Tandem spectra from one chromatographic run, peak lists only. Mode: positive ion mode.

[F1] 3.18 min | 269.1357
251.1586:100.00; 241.2190:4.88; 237.2177:6.78; 233.2331:23.60
227.1935:6.19; 223.1386:20.54; 211.1786:10.67; 209.0814:23.83
197.2114:5.21; 195.1842:9.44; 191.1450:7.31; 181.1187:9.06
169.1756:11.71; 165.1198:6.17; 137.1786:7.17; 127.0978:5.68
123.1358:21.64; 109.1326:12.26

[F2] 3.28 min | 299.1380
299.1418:100.00; 282.1761:2.88; 281.1387:41.55; 271.2715:2.19
263.1620:4.89; 257.1672:3.10; 253.1760:13.12; 241.2049:2.15
239.1341:4.90; 235.2142:2.15; 225.1214:2.81; 221.2181:2.52
211.0393:6.65; 199.0915:8.89; 193.2217:2.36; 169.1616:3.54
155.0374:2.56; 123.1470:2.58

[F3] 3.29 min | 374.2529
374.2534:100.00; 146.1175:70.61; 113.0596:35.11

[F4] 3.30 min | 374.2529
357.3053:18.92; 356.4406:4.36; 339.2933:4.70; 146.1309:100.00
113.1008:27.20; 86.1077:49.47

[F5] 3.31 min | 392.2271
375.1870:100.00; 374.3095:89.88; 373.2770:17.92; 357.1613:36.30
341.1996:14.54; 332.2214:11.36; 329.1606:17.09; 262.1294:13.69
171.1286:9.36; 169.0314:11.23; 157.1289:25.08; 149.1344:11.99
141.0822:11.15; 127.0205:11.19; 115.1084:16.52; 113.1442:29.13
99.0227:31.46; 97.1035:23.50

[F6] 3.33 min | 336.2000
319.2193:35.82; 318.2343:100.00; 308.2884:5.22; 304.2546:4.67
301.2385:13.10; 300.2889:10.94; 293.1364:5.57; 292.0967:6.33
290.1436:9.25; 278.2095:9.70; 277.2337:11.93; 276.1399:14.54
222.2765:4.61; 125.0461:4.45; 123.1094:6.01; 115.1409:12.04
111.1342:5.44; 97.1004:6.89

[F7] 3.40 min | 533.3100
533.3048:100.00; 524.7435:47.92; 522.0471:8.95; 516.3449:53.32
515.3845:65.38; 514.7183:17.65; 498.3062:24.58; 497.4083:14.15
475.3354:13.22; 473.1617:28.30; 457.2824:7.68; 456.3783:8.86
445.2003:14.07; 435.1501:11.93; 413.2504:9.10; 403.2793:32.13
345.2669:8.63; 329.3005:7.87

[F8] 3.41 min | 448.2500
431.2498:100.00; 430.3740:44.53; 429.3248:9.25; 413.3580:33.25
381.2798:8.98; 371.2659:13.96; 318.2528:35.23; 187.0636:8.28
169.1033:25.22; 157.0816:17.98; 141.1132:13.21; 123.1120:17.66
115.0876:15.67; 113.1204:15.50; 111.1036:9.44; 109.0721:12.13
99.0784:18.76; 97.0551:13.56

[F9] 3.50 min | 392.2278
375.2094:100.00; 374.3294:69.06; 373.3560:15.22; 357.3055:27.31
356.6950:13.35; 341.1732:17.22; 332.2642:12.09; 329.2018:9.74
262.1610:8.33; 171.1608:10.20; 169.1125:9.98; 157.1611:25.89
141.0457:9.14; 123.0771:10.08; 115.1440:14.07; 113.0986:25.94
101.1066:12.43; 99.0637:30.15

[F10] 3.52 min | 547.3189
538.2816:8.92; 530.3320:65.72; 529.4293:100.00; 528.6619:24.49
512.3355:22.95; 511.3644:7.65; 503.3219:6.62; 501.5020:7.68
489.4370:14.05; 487.3671:18.63; 473.3665:5.79; 459.2427:16.43
449.2003:8.47; 447.3884:8.93; 417.2363:43.21; 415.3170:6.23
359.3038:8.53; 357.2669:8.89

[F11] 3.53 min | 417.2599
401.2177:100.00; 400.3891:22.57; 383.1272:28.42; 373.2436:10.49
358.1968:4.14; 355.1877:8.95; 343.1812:4.87; 341.3012:14.49
337.2258:4.01; 171.2225:4.79; 168.9288:4.91; 157.1344:13.15
123.1159:5.32; 113.1298:7.64; 111.0751:4.69; 109.1072:4.77
99.0953:10.70; 97.0959:6.46

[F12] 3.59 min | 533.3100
527.3229:11.98; 524.8684:65.09; 516.3521:76.80; 515.4074:100.00
514.6558:22.47; 501.3890:16.13; 498.4460:36.07; 489.3210:16.41
475.2858:26.32; 473.2562:57.53; 469.2466:13.11; 459.2749:11.00
457.2881:10.84; 435.1911:16.42; 403.2709:43.65; 343.1481:15.39
275.2063:13.00; 123.0730:10.90

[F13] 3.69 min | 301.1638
284.2116:40.94; 283.2143:100.00; 273.2372:9.88; 269.2245:6.32
259.1906:13.09; 257.1232:9.16; 255.1142:27.42; 245.2042:10.38
243.1249:10.14; 241.2833:18.46; 240.2665:27.45; 227.1578:6.53
215.1324:5.56; 213.2385:15.46; 201.1159:7.73; 199.2531:5.62
177.1847:6.78; 109.1292:5.91

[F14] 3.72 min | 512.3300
512.3340:70.17; 494.3239:14.95; 184.0732:100.00; 104.1068:43.36

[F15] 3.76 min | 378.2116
363.1743:11.24; 361.1712:76.63; 360.2593:100.00; 343.3109:15.86
332.3606:16.76; 318.1818:21.39; 256.9375:11.78; 248.2152:38.89
231.1093:16.97; 157.1434:61.89; 142.1754:11.28; 139.1481:13.29
123.0562:39.10; 115.1422:37.13; 113.1213:43.44; 101.0886:36.17
99.0669:66.94; 97.0743:48.84

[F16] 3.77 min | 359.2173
342.2353:53.76; 341.2312:100.00; 331.1264:11.60; 324.2502:6.56
323.1601:12.74; 315.3616:11.33; 313.3187:19.54; 301.1850:8.83
299.2361:21.68; 285.3379:10.70; 271.1397:17.49; 255.1904:9.36
227.2278:7.76; 219.1355:6.45; 169.1726:8.47; 167.1402:7.24
125.1378:7.17; 123.1139:6.78

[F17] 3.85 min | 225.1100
207.1366:100.00; 189.2088:9.56; 183.1804:9.99; 179.2182:23.93
169.1798:4.12; 167.1931:7.84; 165.1711:18.70; 161.2117:5.63
153.1041:24.24; 149.1613:4.64; 143.1793:4.61; 137.1321:8.63
81.1144:20.72; 54.9288:16.64

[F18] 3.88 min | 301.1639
284.1621:35.96; 283.1502:100.00; 273.2590:7.11; 265.1372:5.56
257.2543:10.18; 255.2318:29.38; 241.1989:8.49; 227.2068:7.50
220.1312:5.54; 217.2201:9.40; 209.1290:10.63; 201.1250:5.50
195.2143:5.47; 169.1082:5.94; 141.1366:6.32; 136.9801:9.83
123.0260:5.81; 113.0417:19.38

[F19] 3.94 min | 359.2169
342.2170:37.08; 341.1542:100.00; 324.2505:6.57; 323.3188:8.96
313.1283:14.42; 299.1670:14.56; 285.1709:10.08; 283.1575:5.98
271.1802:20.20; 269.2561:7.72; 257.1897:6.02; 255.1674:6.10
247.1649:5.94; 229.1128:6.79; 215.1957:10.00; 197.0691:6.07
171.2181:7.18; 97.0557:7.87

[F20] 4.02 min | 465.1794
447.3416:5.87; 433.1993:100.00; 409.1554:42.63; 387.2410:65.67

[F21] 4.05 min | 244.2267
244.2248:100.00; 227.1524:11.94; 226.2009:22.27; 208.9819:1.68
167.0908:2.75; 104.1134:1.53; 100.0796:31.57

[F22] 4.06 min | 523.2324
514.8600:10.65; 506.2349:17.37; 505.3083:65.41; 504.5812:36.54
487.3195:9.55; 477.2914:8.23; 465.1960:100.00; 463.2888:33.31
461.3636:8.89; 435.3365:15.05; 425.1878:8.59; 409.2286:14.39
393.2836:18.19; 337.2797:8.07; 335.1890:8.42; 309.1220:10.42
291.1564:8.93; 279.2591:10.32

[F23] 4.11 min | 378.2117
361.1464:81.15; 360.3356:100.00; 343.1488:14.09; 342.2225:13.46
332.2971:15.83; 322.1811:20.82; 318.2330:15.60; 315.1316:14.60
311.2109:16.33; 248.2508:41.70; 157.0897:64.15; 141.0936:31.28
115.1026:68.45; 113.1213:46.53; 111.0406:47.19; 101.1124:29.79
99.0739:71.40; 95.0993:20.25

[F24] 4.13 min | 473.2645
456.2714:58.74; 455.3262:100.00; 438.2351:18.40; 437.1887:29.13
427.3359:14.84; 417.1976:13.65; 415.2800:13.62; 413.2298:15.00
409.3510:7.57; 399.3036:7.43; 385.2308:11.16; 375.1667:8.32
343.1364:16.64; 341.2608:9.85; 285.2311:7.62; 267.1890:11.06
255.2076:9.54; 253.1746:7.35

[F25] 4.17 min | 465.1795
433.1631:100.00; 409.1245:50.78; 387.2004:63.33

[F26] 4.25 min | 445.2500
436.8371:20.48; 429.1269:47.27; 428.2526:56.64; 427.3622:100.00
426.4883:10.52; 413.0781:5.55; 410.3439:6.22; 409.4188:17.92
399.3916:9.02; 387.3141:8.95; 385.2552:13.82; 357.2711:12.70
313.2573:10.59; 311.2492:7.13; 271.2817:5.88; 255.1869:5.61
253.0901:6.06; 123.1258:6.32

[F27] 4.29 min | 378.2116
361.2036:100.00; 360.2697:89.53; 342.9850:32.85; 322.0914:63.27
321.1721:19.97; 248.1284:41.58; 157.0796:45.90; 146.9939:16.05
142.1737:21.01; 141.1048:39.44; 137.0706:17.35; 123.1228:21.53
115.1575:70.18; 113.0457:40.20; 111.1421:35.15; 101.0774:30.08
99.0586:87.64; 97.0739:62.48

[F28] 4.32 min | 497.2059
479.2310:31.57; 465.2269:57.57; 447.1708:21.73; 441.1845:6.15
440.1848:6.82; 419.2333:100.00; 401.2497:46.29; 197.0917:13.27

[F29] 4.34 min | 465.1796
433.1413:100.00; 409.1207:51.03; 387.1858:61.77

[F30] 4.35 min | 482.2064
465.2345:100.00; 464.3586:20.29; 463.3500:6.80

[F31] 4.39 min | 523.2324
505.2924:11.65; 465.2505:100.00; 463.2179:8.89; 423.3316:4.50
393.3817:5.28

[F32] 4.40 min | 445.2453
436.8096:26.46; 429.2355:44.78; 428.2699:46.39; 427.3043:100.00
426.4149:17.03; 417.2146:10.60; 410.3220:11.71; 409.3818:23.33
401.3598:6.10; 399.2144:12.83; 387.2286:8.99; 385.1547:12.44
369.2473:6.18; 357.0931:9.31; 313.2986:7.87; 271.2286:5.91
255.2273:7.23; 253.0890:8.01

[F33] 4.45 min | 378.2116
361.2681:84.02; 360.3303:92.30; 343.2826:32.14; 322.0922:100.00
321.1632:49.39; 319.0603:25.53; 248.0894:39.31; 157.0233:37.88
141.0992:39.64; 137.1831:20.20; 123.0222:26.72; 115.0935:54.66
113.0498:54.95; 111.0749:29.50; 101.1398:38.61; 98.9953:84.75
97.0899:26.26; 95.0961:28.61

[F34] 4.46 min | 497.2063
479.2752:30.83; 465.2406:55.66; 447.2061:23.12; 441.1827:14.22
440.1889:24.82; 439.1796:5.93; 419.2361:100.00; 401.2761:45.02
197.0835:13.83

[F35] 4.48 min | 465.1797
433.2020:100.00; 409.1082:29.57; 387.2379:63.28

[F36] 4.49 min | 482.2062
465.2378:100.00

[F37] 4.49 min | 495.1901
495.1923:18.24; 439.1748:100.00; 369.2350:11.35

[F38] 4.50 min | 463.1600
463.1637:28.98; 407.1015:100.00; 351.0392:20.31; 275.0080:13.76

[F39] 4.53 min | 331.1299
313.1988:9.28; 275.0594:100.00; 231.0860:37.74; 227.0471:6.98
181.0901:5.68; 175.0442:65.87; 83.0760:8.90

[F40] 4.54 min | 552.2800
543.9134:16.75; 535.4178:10.25; 534.3938:11.78; 533.4459:11.24
494.3579:12.56; 493.3011:8.26; 491.2920:5.80; 489.3758:4.22
465.1890:100.00; 437.2260:4.15; 422.3349:4.62; 421.3267:4.76

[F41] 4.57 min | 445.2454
436.8669:22.69; 429.2738:6.55; 428.3669:34.86; 427.3666:100.00
409.4125:13.94; 399.2883:6.46; 387.2734:7.28; 385.2433:10.27
381.3611:13.83; 375.3022:6.13; 368.3172:5.92; 350.9781:5.45
315.0157:5.08; 307.2513:7.42; 305.3483:5.76; 263.2108:6.76
197.1018:6.26; 183.1649:8.01

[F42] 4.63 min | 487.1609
478.0511:5.11; 470.2829:6.32; 469.3502:17.12; 431.2581:100.00
427.2776:4.11; 375.2022:12.26

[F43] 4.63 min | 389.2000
389.1969:40.65; 333.1358:100.00; 332.1337:25.56

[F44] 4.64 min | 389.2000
333.1615:100.00; 332.2151:61.23; 331.2460:11.03

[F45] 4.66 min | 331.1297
313.2051:5.40; 275.0827:100.00; 231.0855:42.04; 227.0287:10.31
181.0749:7.26; 175.0217:71.88; 101.0890:4.35; 83.0674:9.91

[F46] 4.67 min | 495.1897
439.8757:4.06; 439.1901:100.00; 369.2454:10.66

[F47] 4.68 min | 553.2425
536.3855:6.09; 535.4792:22.89; 534.4376:5.46; 495.2335:100.00
493.3154:12.94; 479.2596:4.95; 465.1522:9.86; 463.3120:7.61
439.3101:5.64; 423.3542:12.05; 365.2943:6.53; 353.2070:5.32
339.2823:4.66; 323.3394:4.35; 309.1922:7.20; 279.1718:5.01
267.1665:4.56; 237.2181:4.32

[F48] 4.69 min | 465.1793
447.3586:22.40; 433.2264:100.00; 415.2418:6.30; 409.1602:52.73
405.3695:5.40; 387.2318:76.66; 377.2107:5.37; 369.2989:6.68

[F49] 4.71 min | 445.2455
436.9229:28.50; 429.1724:68.39; 428.2407:41.22; 427.3226:100.00
417.1997:22.56; 387.1231:35.81; 385.2903:13.35; 384.4078:12.54
359.1377:18.82; 357.0854:12.92; 328.9428:13.34; 311.3689:18.99
284.2075:24.13; 273.8036:17.07; 261.2231:13.54; 212.2260:31.97
167.1003:15.99; 133.1002:12.67

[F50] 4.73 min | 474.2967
457.3093:100.00; 456.4247:29.79; 455.3813:15.78; 439.2546:32.67
438.4007:5.89; 429.4503:5.80; 423.2803:8.33; 415.1703:4.21
411.2265:5.60; 397.2907:8.87; 387.1982:30.91; 169.1299:4.72
157.0266:4.91; 123.0560:7.10; 99.0729:4.25

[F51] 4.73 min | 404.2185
387.2119:100.00; 385.4727:7.83; 369.3194:15.30; 359.2855:7.03
341.2910:7.85; 330.2983:4.17; 327.3850:4.78; 274.2946:4.38
157.1715:7.24; 139.1558:4.40; 123.0676:6.13; 99.0296:5.37

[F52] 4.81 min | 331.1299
314.1495:5.32; 313.2223:18.62; 275.0558:100.00; 271.1984:4.50
231.0755:43.68; 227.0516:11.52; 181.0241:7.29; 175.0558:69.73
83.0655:7.93

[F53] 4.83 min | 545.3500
545.3430:100.00; 528.2896:59.72; 527.2393:87.84; 510.3991:30.81
499.3112:11.06; 487.2794:13.82; 485.2525:19.40; 478.3203:18.54
471.2935:7.30; 469.3833:7.78; 457.3130:13.61; 455.2699:10.52
447.2154:7.99; 415.1787:17.29; 357.1801:7.55; 355.1576:7.66
310.7633:6.84; 267.1966:6.94

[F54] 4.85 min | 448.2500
431.2615:100.00; 430.4845:62.02; 429.5182:34.71; 413.2948:33.40
403.4417:16.27; 392.1983:27.67; 391.1647:38.50; 355.7256:29.26
354.2739:19.25; 353.3053:14.92; 318.1678:40.08; 169.1610:30.52
157.1415:13.35; 141.1385:13.72; 123.0412:19.97; 115.0288:18.72
113.1379:15.95; 99.0949:18.90

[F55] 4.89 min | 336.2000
319.2486:40.42; 318.2674:100.00; 301.2555:11.34; 300.1161:11.30
290.2017:9.53; 278.1739:8.04; 277.2076:6.25; 276.1206:9.16
248.2252:10.71; 222.2354:9.20; 218.1923:5.68; 209.0653:6.04
204.1764:7.97; 131.1292:5.92; 123.0885:12.47; 115.1052:9.72
111.1100:8.08; 97.0361:9.51

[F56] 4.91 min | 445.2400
436.9680:22.97; 436.2569:6.33; 429.0999:26.51; 428.2805:57.62
427.3216:100.00; 426.4057:8.41; 410.2730:16.56; 409.3268:20.48
401.3775:8.09; 400.2614:7.31; 399.3238:14.55; 389.2275:5.61
387.2954:10.19; 385.1618:19.49; 357.1806:9.56; 315.2024:6.20
313.2153:6.08; 255.2353:6.22

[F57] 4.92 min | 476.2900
459.3073:100.00; 458.3979:20.63; 457.3860:10.63; 441.2848:23.78
425.4222:4.23; 416.3512:4.64; 413.3382:4.13; 401.2825:4.81
399.2382:9.22; 346.2587:9.00; 329.3499:4.48; 181.1667:4.07
157.0745:9.94; 141.0463:4.50; 139.0952:4.12; 123.1243:9.14
113.0703:7.67; 111.0328:4.46

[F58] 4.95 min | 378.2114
361.2072:68.86; 360.3014:100.00; 343.3203:23.26; 318.1127:15.22
248.1963:45.04; 157.1273:56.35; 142.1569:19.40; 141.1041:38.92
137.0662:15.87; 125.0890:20.05; 123.1301:37.97; 115.1067:39.34
113.1286:55.79; 109.0889:16.03; 101.1245:37.84; 99.0529:85.40
97.0827:48.01; 95.1069:15.32

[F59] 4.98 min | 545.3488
528.3989:83.55; 527.3707:100.00; 526.6211:18.28; 513.3004:13.26
510.3580:27.14; 509.4656:17.39; 501.4485:12.81; 499.4320:15.20
488.1220:14.30; 487.3718:29.36; 485.2675:26.63; 478.0944:33.42
469.4279:15.10; 457.3100:23.11; 445.1284:14.92; 415.2363:23.64
413.3314:13.86; 371.2448:14.67

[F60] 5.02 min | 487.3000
431.2341:25.49; 375.1714:100.00; 319.1088:10.71

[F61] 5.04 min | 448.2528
431.2341:100.00; 430.3474:64.11; 429.3634:33.40; 413.3079:34.30
412.4009:12.48; 403.2951:15.75; 371.1830:15.92; 318.2711:39.75
187.1595:11.91; 169.0734:33.69; 157.1627:18.52; 141.1033:12.56
123.1163:18.51; 115.1576:18.51; 113.0863:12.61; 109.0824:12.32
99.0847:16.22; 97.1123:11.58

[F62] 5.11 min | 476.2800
459.2565:100.00; 458.3542:21.86; 457.3305:13.77; 441.2317:22.44
425.2632:4.61; 420.2660:7.50; 419.2488:4.53; 413.3582:4.83
401.2440:4.93; 399.1727:11.77; 346.2879:12.36; 329.2054:4.57
215.1508:4.42; 169.0323:4.56; 157.0645:8.62; 123.0490:8.42
113.0254:8.77; 111.1453:4.48

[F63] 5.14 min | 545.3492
528.3412:49.42; 527.3912:100.00; 510.3789:26.38; 509.2067:20.93
489.1974:23.22; 488.2984:14.71; 487.4201:23.37; 486.4228:14.94
485.2831:18.66; 478.5082:32.74; 468.4199:14.87; 450.1837:34.63
447.0091:13.56; 415.0560:21.55; 394.2596:14.37; 297.2689:13.67
267.2261:22.80; 209.1956:13.36

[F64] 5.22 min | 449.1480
432.3634:6.54; 431.3781:21.59; 393.7576:4.19; 393.1056:100.00
389.2901:4.01; 355.9777:11.76

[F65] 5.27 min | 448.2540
431.2256:100.00; 430.3983:58.84; 429.3851:20.41; 413.1833:28.74
402.6508:10.08; 371.3291:16.22; 355.7082:43.33; 318.2842:38.09
204.1823:10.17; 187.0912:8.90; 169.0573:26.10; 157.0907:9.04
141.0829:10.80; 125.0851:9.15; 123.0542:11.89; 115.0817:14.31
113.0401:10.63; 97.0368:12.20

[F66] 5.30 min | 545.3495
536.9573:20.10; 536.2086:100.00; 528.4930:7.39; 527.4975:20.86
526.8770:6.11; 485.3764:6.05; 478.9567:5.86; 478.0478:19.04
344.1625:5.62

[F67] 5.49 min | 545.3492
536.5613:25.51; 528.4786:100.00; 527.4191:92.66; 526.4955:21.69
510.3806:19.74; 501.4930:20.13; 499.4661:29.46; 487.3961:21.47
485.7001:34.60; 483.5431:19.08; 478.8497:37.15; 478.1299:28.06
457.2036:20.16; 444.8472:21.71; 415.3443:39.35; 312.3863:22.21
281.1078:21.17; 245.0876:17.54

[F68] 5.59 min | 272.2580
255.1420:48.02; 254.2564:97.95; 100.0628:100.00

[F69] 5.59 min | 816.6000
799.9396:4.15; 272.2581:100.00; 177.1122:25.88; 133.0858:65.82
102.0669:10.40

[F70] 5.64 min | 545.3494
528.3737:21.77; 527.2981:33.13; 509.3800:6.70; 486.6714:5.65
485.2896:10.25; 477.9780:8.19; 471.2469:6.12; 463.4269:5.11
459.1080:12.88; 444.4473:20.47; 437.3316:6.00; 415.1931:6.87
355.2242:7.77; 297.0635:7.40; 274.3148:18.97; 273.2269:100.00
272.2316:82.52; 253.1205:7.98

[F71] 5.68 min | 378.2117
378.2157:62.39; 361.2501:60.52; 360.2490:100.00; 359.2736:18.07
322.2216:20.09; 248.1267:32.35; 231.1415:9.98; 157.2025:37.61
142.1438:15.57; 141.0605:25.33; 123.0792:35.93; 115.1156:42.85
113.0597:27.78; 111.1339:19.33; 101.1238:16.91; 99.1025:64.89
97.0963:36.08; 85.0743:9.93

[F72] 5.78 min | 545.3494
536.6958:17.37; 528.4654:48.38; 527.5150:100.00; 526.4443:26.17
510.3450:19.30; 508.8728:14.01; 487.3696:38.88; 485.3894:20.99
457.3751:16.19; 446.1282:24.17; 445.0788:25.59; 441.2517:21.01
415.3259:28.03; 383.1145:15.67; 313.2626:12.76; 271.0102:24.20
259.1955:12.68; 185.1518:23.22

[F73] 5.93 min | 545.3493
528.4166:51.13; 527.3690:100.00; 526.3822:68.69; 513.6134:8.34
510.3134:23.14; 509.4106:17.31; 501.5410:17.64; 499.4480:12.92
487.3196:17.74; 485.2140:10.68; 481.3646:15.60; 471.6725:8.76
442.7559:9.12; 415.3188:30.29; 385.2483:12.81; 328.3344:11.41
255.2639:13.80; 183.1697:8.62

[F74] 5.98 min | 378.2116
361.2654:100.00; 360.3102:81.54; 359.3221:22.56; 343.2196:14.13
334.2020:14.69; 332.2815:16.94; 248.2277:38.31; 157.1598:45.62
142.1166:25.81; 141.1809:23.80; 123.0682:45.95; 115.0858:51.30
113.1477:27.54; 111.1040:36.95; 101.0877:29.73; 99.0786:72.07
97.1355:44.29; 95.1330:16.18

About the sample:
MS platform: LTQ Velos ETD
Run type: pooled QC
Method: LC-MS/MS lipidomics, positive mode
Title: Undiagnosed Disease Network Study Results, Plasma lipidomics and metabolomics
